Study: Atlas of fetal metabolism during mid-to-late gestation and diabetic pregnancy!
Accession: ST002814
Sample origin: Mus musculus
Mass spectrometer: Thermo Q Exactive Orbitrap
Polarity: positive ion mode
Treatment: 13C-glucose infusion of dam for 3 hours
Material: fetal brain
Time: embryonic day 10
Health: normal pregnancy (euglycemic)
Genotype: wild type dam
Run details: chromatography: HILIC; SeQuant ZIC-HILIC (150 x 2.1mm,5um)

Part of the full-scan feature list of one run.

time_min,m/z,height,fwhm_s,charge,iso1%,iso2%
5.29,201.061,9.0e4,22,-,-,-
5.29,301.011,8.9e4,38,-,-,-
5.29,184.071,6.0e4,25,-,-,-
5.29,838.202,5.9e4,34,1,56,-
5.29,512.098,4.7e4,28,-,-,-
5.29,134.076,4.3e4,25,-,-,-
5.29,134.135,4.1e4,19,-,-,-
5.29,418.163,4.0e4,32,-,-,-
5.29,321.055,3.0e4,19,-,-,-
5.29,187.036,2.9e4,22,-,-,-
5.29,410.123,2.8e4,13,-,-,-
5.29,264.048,2.8e4,25,-,-,-
5.29,312.095,2.5e4,16,-,-,-
5.29,516.113,2.4e4,13,-,-,-
5.29,483.118,2.1e4,13,-,-,-
5.29,129.066,2.0e4,64,-,-,-
5.29,221.092,1.8e4,22,-,-,-
5.29,342.981,1.7e4,28,-,-,-
5.29,734.565,1.6e4,22,-,-,-
5.34,501.055,1.5e5,22,1,15,-
5.34,412.139,1.4e5,19,1,14,-
5.34,194.048,1.4e5,25,-,-,-
5.34,201.042,1.3e5,22,-,-,-
5.34,200.979,1.2e5,22,-,-,-
5.34,256.165,1.2e5,63,-,-,-
5.34,322.052,1.1e5,25,-,-,-
5.34,295.128,8.6e4,28,-,-,-
5.34,443.052,8.6e4,16,-,-,-
5.34,246.110,7.7e4,19,-,-,-
5.34,382.092,7.4e4,22,-,-,-
5.34,244.075,7.4e4,22,-,-,-
5.34,509.041,7.2e4,28,-,-,-
5.34,469.049,7.0e4,19,-,-,-
5.34,82.989,6.8e4,16,-,-,-
5.34,212.138,6.7e4,13,-,-,-
5.34,487.059,6.1e4,16,-,-,-
5.34,261.084,6.0e4,19,-,-,-
5.34,527.052,5.9e4,28,-,-,-
5.34,320.110,5.5e4,16,-,-,-
5.34,201.092,5.4e4,16,-,-,-
